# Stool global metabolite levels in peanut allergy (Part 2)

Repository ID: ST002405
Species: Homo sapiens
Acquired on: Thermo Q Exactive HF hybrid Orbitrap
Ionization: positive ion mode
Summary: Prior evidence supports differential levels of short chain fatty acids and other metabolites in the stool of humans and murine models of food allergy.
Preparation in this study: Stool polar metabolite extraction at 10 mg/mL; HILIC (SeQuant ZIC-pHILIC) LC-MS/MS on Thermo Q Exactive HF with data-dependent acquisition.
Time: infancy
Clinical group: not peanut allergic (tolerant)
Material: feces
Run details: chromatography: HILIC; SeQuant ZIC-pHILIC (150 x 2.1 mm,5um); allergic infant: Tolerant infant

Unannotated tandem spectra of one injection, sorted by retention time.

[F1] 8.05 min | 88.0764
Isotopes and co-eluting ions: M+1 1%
20-100%: m/z 70.0659; 88.0764

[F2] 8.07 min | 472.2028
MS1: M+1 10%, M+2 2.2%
20-100%: m/z 86.0972; 132.1022
0-20%: m/z 69.0707; 323.0978; 472.2031

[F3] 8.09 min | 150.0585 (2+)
20-100%: m/z 56.0504; 61.0116; 102.0556; 104.0535; 133.0321; 150.0586
0-20%: m/z 74.0245; 74.0608; 84.0453; 87.0271

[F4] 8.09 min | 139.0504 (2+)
20-100%: m/z 92.1109; 93.0454; 121.0400; 139.0504
0-20%: m/z 66.0347; 68.0503; 74.0874; 95.0610; 97.0403

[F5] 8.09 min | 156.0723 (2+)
20-100%: m/z 60.0574; 63.0182; 107.0658; 109.0638; 138.0486; 156.0723
0-20%: m/z 77.0283; 78.0680; 91.0403

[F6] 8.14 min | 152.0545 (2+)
20-100%: m/z 56.0504; 63.0073; 102.0554; 106.0492; 135.0275; 152.0561
0-20%: m/z 59.0500; 61.0116; 73.0657; 74.0242; 74.0609; 78.6215; 82.1863; 85.9314; 85.9651; 89.0228; 89.0602; 94.3501; 104.0534; 110.0352; 134.0600; 135.1023

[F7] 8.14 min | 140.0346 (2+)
20-100%: m/z 122.0436; 140.0345
0-20%: m/z 51.0240; 66.0348; 69.0539; 77.9448; 78.0346; 78.1821; 78.1975; 78.2876; 85.4463; 86.3644; 89.4897; 93.0454; 94.0487; 96.0453; 96.0642; 98.0445; 107.8781; 112.0397; 132.0172; 152.8519

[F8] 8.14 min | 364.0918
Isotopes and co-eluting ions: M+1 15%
20-100%: m/z 364.0932
0-20%: m/z 290.0570; 304.0712; 346.1693

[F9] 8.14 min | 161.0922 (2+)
20-100%: m/z 90.0556; 100.0762; 161.0919
0-20%: m/z 72.0817; 74.6406; 77.9230; 77.9493; 81.3840; 81.3904; 81.4097; 81.4145; 81.4320; 81.4546; 85.1546; 85.1787; 89.1636; 93.4242; 93.4843; 103.0334; 115.0872; 115.0953; 143.0813

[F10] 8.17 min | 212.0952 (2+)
20-100%: m/z 212.0953
0-20%: m/z 58.0660; 59.0500; 70.0659; 72.0815; 88.0766; 90.0920; 123.0112; 168.0694

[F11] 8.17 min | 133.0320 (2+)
20-100%: m/z 61.0115; 87.0270; 87.1004; 133.0320
0-20%: m/z 53.0394; 57.0343; 58.9959; 70.0741; 72.0036; 74.9907; 75.0269; 77.0065; 85.0113; 85.0291; 86.0972; 91.0218; 105.0010; 105.0374

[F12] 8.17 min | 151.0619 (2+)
20-100%: m/z 56.0504; 57.0537; 61.0115; 62.0150; 103.0591; 104.0533; 105.0572; 134.0354; 151.0620
0-20%: m/z 62.0110; 74.0245; 74.0613; 75.0280; 85.3412; 87.0272; 88.0305; 102.0555; 133.0324

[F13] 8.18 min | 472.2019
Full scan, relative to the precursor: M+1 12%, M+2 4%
20-100%: m/z 86.0971; 132.1022
0-20%: m/z 69.0707; 472.2032

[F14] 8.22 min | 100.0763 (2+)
20-100%: m/z 100.0763
0-20%: m/z 55.0552; 56.0504; 72.0815; 82.0656; 83.0865

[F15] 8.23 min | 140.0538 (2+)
20-100%: m/z 94.0486; 122.0437; 140.0540
0-20%: m/z 66.0347; 67.0382; 69.0536; 77.9408; 78.0250; 78.0301; 78.0345; 81.5667; 89.3286; 93.0365; 93.0455; 95.0135; 95.0612; 96.0452; 96.0583; 96.0644; 112.0400; 154.0416

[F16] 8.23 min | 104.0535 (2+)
20-100%: m/z 56.0504; 61.0115
0-20%: m/z 74.6366; 77.9138; 77.9189; 85.1402; 85.1626; 86.0610; 93.4650

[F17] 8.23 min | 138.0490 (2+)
20-100%: m/z 63.0183; 91.0404; 138.0484
0-20%: m/z 57.0529; 60.0445; 61.0026; 70.6945; 76.9976; 78.0373; 78.5385; 78.6376; 79.0128; 82.0647; 85.9121; 86.3610; 89.0248; 89.0425; 91.1074; 107.8766; 108.0111; 109.0510; 152.8873

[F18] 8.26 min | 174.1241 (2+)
20-100%: m/z 128.1072; 174.1239
0-20%: m/z 68.0504; 69.0343; 71.0614; 74.0245; 74.5649; 74.6288; 77.8322; 77.8430; 77.8920; 82.0659; 85.0758; 85.1088; 86.0605; 86.0972; 87.0448; 87.1005; 104.0712; 110.0968; 114.0550; 128.0710

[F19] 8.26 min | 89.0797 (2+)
20-100%: m/z 71.0693; 72.0816; 89.0796

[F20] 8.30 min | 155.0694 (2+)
20-100%: m/z 59.0541; 60.0576; 63.0182; 108.0603; 137.0455; 155.0680
0-20%: m/z 58.9382; 59.0604; 62.0150; 67.0552; 77.9450; 78.7504; 78.8020; 82.3429; 90.0372; 106.0624; 107.8815; 109.0637; 110.0718; 114.0918; 131.8250; 138.0486

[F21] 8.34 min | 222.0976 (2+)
20-100%: m/z 84.0451; 96.0450; 126.0553; 138.0552; 144.0658; 168.0657; 186.0764; 204.0869
0-20%: m/z 60.0454; 68.0503; 69.0344; 78.5518; 81.0339; 82.0229; 85.7902; 85.8480; 97.0292; 98.0606; 109.0290; 176.0910; 184.4698; 222.0967

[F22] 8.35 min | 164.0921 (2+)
20-100%: m/z 118.0867; 164.0920
0-20%: m/z 56.0503; 74.0608; 100.0247; 100.0764; 146.0270; 146.0817

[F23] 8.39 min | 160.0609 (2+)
20-100%: m/z 68.0503; 96.0449; 114.0554; 114.0918; 160.0608
0-20%: m/z 57.0345; 69.0344; 70.0297; 70.0660; 72.0815; 79.1540; 79.1702; 84.0452; 86.0610; 86.3658; 88.0400; 96.0814; 116.0346; 121.7892; 130.0504; 142.0499; 142.0866

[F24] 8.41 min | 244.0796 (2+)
20-100%: m/z 244.0796
0-20%: m/z 64.4125; 78.6408; 84.0452; 85.8605; 85.9226; 85.9521; 85.9582; 94.2659; 94.3054; 94.3322; 94.3399; 96.0816; 112.0509; 116.0710; 132.5739; 138.5607; 186.0769; 226.0690; 226.1183; 227.1034

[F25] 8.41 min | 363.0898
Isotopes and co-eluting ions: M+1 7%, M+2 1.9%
20-100%: m/z 363.0901
0-20%: m/z 199.0576; 229.0322; 289.0526; 303.0692

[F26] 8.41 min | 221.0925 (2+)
20-100%: m/z 130.0654; 132.0446; 158.0603; 175.0869; 221.0924
0-20%: m/z 103.0549; 104.0502; 157.0765; 203.0819; 204.0655

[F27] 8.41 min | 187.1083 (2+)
20-100%: m/z 70.0660; 116.0711; 187.1078
0-20%: m/z 78.5031; 95.0606; 113.0000; 139.0584; 169.0608

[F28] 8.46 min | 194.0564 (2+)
20-100%: m/z 148.0507; 194.0562
0-20%: m/z 72.0817; 75.7393; 79.0672; 79.0922; 82.6461; 95.0254; 111.0559; 120.0559; 146.0270; 158.0280; 176.0456; 176.0918

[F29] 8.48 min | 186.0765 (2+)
20-100%: m/z 96.0451; 126.0554; 138.0551; 144.0658; 168.0657; 186.0759
0-20%: m/z 53.0396; 55.0188; 60.0452; 69.0344; 70.0661; 80.0502; 81.0344; 84.0452; 86.3589; 97.0290; 98.0606; 108.0450; 109.0290; 127.0392

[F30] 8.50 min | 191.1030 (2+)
20-100%: m/z 56.0504; 74.0609; 120.0658; 173.0925
0-20%: m/z 58.9357; 75.7905; 75.8147; 75.8773; 79.1144; 79.1202; 79.1461; 82.6686; 82.7027; 84.0450; 86.5048; 90.6501; 104.0533; 130.0502; 133.0324; 145.0969; 150.0588; 191.1031

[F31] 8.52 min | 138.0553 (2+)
20-100%: m/z 96.0451; 138.0554
0-20%: m/z 55.9213; 63.0184; 68.0502; 69.0345; 75.1717; 75.2003; 78.5031; 78.6713; 82.0281; 82.0331; 82.0532; 82.0660; 85.8013; 85.9550; 91.0405; 93.0580; 94.2026; 97.0291; 107.8773; 110.0608

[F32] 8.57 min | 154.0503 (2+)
20-100%: m/z 154.0501
0-20%: m/z 69.3612; 72.2304; 75.4249; 77.9411; 80.0504; 81.0344; 81.0576; 82.1521; 82.2479; 82.3403; 86.0605; 86.3640; 96.0451; 96.2241; 108.0450; 109.0528; 110.0601; 121.7858; 131.7029; 136.0399; 136.1542

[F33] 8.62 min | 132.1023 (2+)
20-100%: m/z 86.0971; 87.0448; 114.0916; 132.1021
0-20%: m/z 69.0343; 69.0707; 71.0499; 78.1660; 86.3536; 96.2108; 107.8670

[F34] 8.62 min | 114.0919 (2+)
20-100%: m/z 114.0917
0-20%: m/z 54.1220; 68.0503; 69.0707; 72.0813; 75.3006; 77.9316; 78.3803; 78.4370; 78.5188; 78.5407; 78.6061; 78.6126; 79.0551; 85.6629; 94.0764; 96.0814; 96.2123; 97.0655; 103.7462; 107.8679; 121.7694

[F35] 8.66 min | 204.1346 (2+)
20-100%: m/z 126.0553; 138.0552; 144.0658; 168.0656; 204.1346
0-20%: m/z 53.0394; 57.0456; 60.0453; 69.0344; 70.0659; 71.0500; 71.0612; 80.0502; 81.0342; 84.0451; 96.0451; 97.0291; 98.0606; 109.0292; 134.0815; 158.1289; 186.0763

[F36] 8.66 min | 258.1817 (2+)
20-100%: m/z 70.0660; 89.1081; 170.0814; 201.1239; 215.1395; 258.1817
0-20%: m/z 55.0551; 58.0660; 72.0817; 84.0815; 98.0972; 100.0399; 101.0238; 200.0921

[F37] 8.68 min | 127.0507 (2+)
20-100%: m/z 81.0455; 127.0505

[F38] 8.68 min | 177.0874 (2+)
20-100%: m/z 70.0660; 71.0500; 131.0817; 160.0607
0-20%: m/z 58.9257; 59.0500; 61.0405; 69.0345; 75.5029; 78.6293; 78.7087; 78.7970; 81.0346; 86.1269; 88.0765; 99.0446; 107.8592; 114.0556; 117.0551; 134.0813; 153.7068; 177.0875

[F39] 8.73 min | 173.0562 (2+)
20-100%: m/z 117.0663; 145.0609
0-20%: m/z 56.0504; 74.0246; 75.1104; 78.4616; 78.4682; 81.9884; 85.0406; 85.7406; 85.7525; 85.7868; 86.0975; 94.0959; 98.7562; 100.0398; 101.0715; 107.8660; 116.0710; 128.0710; 131.0451; 173.0569

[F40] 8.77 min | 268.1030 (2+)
20-100%: m/z 85.0293; 145.0495; 187.0605; 205.0709; 268.1030
0-20%: m/z 69.0344; 72.5301; 78.9185; 78.9776; 81.0344; 82.4905; 86.2570; 86.3584; 88.0401; 97.0292; 109.0284; 121.7799; 127.0391; 136.0625; 152.0568; 215.0552; 250.0934

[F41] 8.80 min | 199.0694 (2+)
20-100%: m/z 182.0425; 199.0690
0-20%: m/z 64.4111; 69.8227; 74.0974; 75.7619; 75.8079; 75.9226; 79.0508; 79.0645; 79.1448; 79.2083; 79.4027; 82.7015; 86.4423; 107.8699; 121.7719; 132.1541; 138.0528; 153.0635; 156.0640; 181.0602

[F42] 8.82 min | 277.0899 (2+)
20-100%: m/z 277.0896

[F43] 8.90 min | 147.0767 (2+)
20-100%: m/z 86.0607; 123.9646
0-20%: m/z 58.9317; 64.9281; 66.4913; 69.0343; 69.1616; 70.6926; 75.1313; 75.1829; 75.2514; 75.2676; 82.0874; 85.9334; 94.2420; 94.3219; 96.2186; 103.8041; 109.2645; 141.3593; 166.6422

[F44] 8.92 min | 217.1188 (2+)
20-100%: m/z 70.0660; 217.1190
0-20%: m/z 84.0816; 129.1024

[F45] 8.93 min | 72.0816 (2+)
20-100%: m/z 55.0552; 72.0816
0-20%: m/z 53.0394; 56.0505; 57.0582; 78.0287; 78.0950; 78.1456; 81.5321; 89.4340

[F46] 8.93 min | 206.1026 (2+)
20-100%: m/z 84.0451; 96.0815; 132.0446; 142.0864; 160.0970; 170.0813; 178.0504; 188.0926; 206.1025
0-20%: m/z 56.0504; 58.0662; 58.9301; 68.0503; 71.5866; 77.9638; 81.4847; 85.0291; 89.2401; 104.0502; 124.0762; 209.0395; 209.0581

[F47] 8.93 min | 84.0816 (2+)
20-100%: m/z 84.0815
0-20%: m/z 56.0504; 69.0973; 69.2444; 72.0116; 72.1629; 75.0974; 75.1035; 75.1083; 75.2236; 75.2692; 75.2902; 78.3982; 78.4091; 78.4232; 78.4291; 78.5808; 81.9057; 82.0871; 85.6932; 85.8896; 94.0416

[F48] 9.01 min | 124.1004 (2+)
20-100%: m/z 77.0921
0-20%: m/z 59.0686; 124.1001

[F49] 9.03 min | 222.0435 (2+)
20-100%: m/z 116.0170; 126.0554; 138.0551; 144.0659; 162.0221; 168.0659; 186.0764; 204.0869; 222.0432
0-20%: m/z 58.9960; 60.0454; 61.0293; 70.0296; 81.0342; 84.0450; 86.0067; 96.0453; 97.0290; 98.0606; 176.0901; 186.0226; 204.0328

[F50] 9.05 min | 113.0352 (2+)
20-100%: m/z 95.0246; 113.0350
0-20%: m/z 51.2321; 66.7651; 67.0551; 68.0140; 77.9412; 78.6876; 78.8128; 78.8310; 78.8608; 82.2470; 82.3341; 85.9998; 86.0290; 86.0597; 86.0778; 86.2042; 86.2367; 90.7643; 107.8812; 115.4891

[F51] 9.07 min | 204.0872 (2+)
20-100%: m/z 84.0451; 126.0554; 138.0552; 144.0658; 168.0659; 186.0765
0-20%: m/z 60.0452; 69.0345; 71.0501; 75.9859; 79.2131; 79.3264; 81.0343; 86.5894; 96.0450; 97.0290; 98.0607; 109.0291; 158.1293; 204.0883

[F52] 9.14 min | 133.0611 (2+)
20-100%: m/z 72.0455; 72.0819; 73.0407; 90.0558; 115.0506
0-20%: m/z 58.6973; 69.5564; 70.6942; 72.1467; 77.8324; 77.9399; 85.6779; 85.8887; 86.3598; 96.2210; 107.8727; 115.1299; 121.2976; 121.7611; 133.0619; 138.5193; 154.5624

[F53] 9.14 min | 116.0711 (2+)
20-100%: m/z 70.0660; 116.0710

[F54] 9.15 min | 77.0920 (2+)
20-100%: m/z 59.0686; 61.0653; 77.0920
0-20%: m/z 57.0529

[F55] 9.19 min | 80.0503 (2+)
20-100%: m/z 80.0503
0-20%: m/z 53.0395

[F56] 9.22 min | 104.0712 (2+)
20-100%: m/z 58.0660; 86.0607; 104.0711
0-20%: m/z 57.0343; 64.4105; 70.6924; 74.7102; 77.9140; 77.9184; 77.9351; 77.9396; 85.1564; 85.2461; 85.3077; 85.3134; 85.3203; 85.3398; 86.3559; 87.0449; 96.2201; 98.2949; 121.7758

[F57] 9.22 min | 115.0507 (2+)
20-100%: m/z 73.0404; 115.0505
0-20%: m/z 54.1234; 55.0188; 70.0296; 70.6927; 72.0453; 74.7031; 77.9781; 77.9837; 81.4856; 81.4911; 81.4967; 85.2218; 85.2343; 85.3049; 86.3577; 89.2486; 93.5319; 98.0244; 103.1438; 121.7789

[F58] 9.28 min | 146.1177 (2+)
20-100%: m/z 55.0551; 101.0603; 146.1177
0-20%: m/z 59.0500; 82.0658; 83.0499; 84.0815; 86.6455; 100.0761; 100.1128; 128.1072

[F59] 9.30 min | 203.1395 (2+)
20-100%: m/z 100.0763; 186.0764; 203.1392
0-20%: m/z 60.0453; 70.0657; 72.0451; 74.0246; 84.0814; 98.0607; 109.0289; 115.0870; 125.1078; 126.0914; 127.0393; 130.0864; 144.0659; 168.0657; 185.1284; 186.1135

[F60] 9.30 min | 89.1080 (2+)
20-100%: m/z 72.0816
0-20%: m/z 72.0454

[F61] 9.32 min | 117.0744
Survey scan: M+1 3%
20-100%: m/z 70.0660; 71.0693; 117.0746

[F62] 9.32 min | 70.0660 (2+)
20-100%: m/z 70.0660
0-20%: m/z 68.0504

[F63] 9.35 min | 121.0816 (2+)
20-100%: m/z 74.0727; 74.0789; 121.0807
0-20%: m/z 75.0764
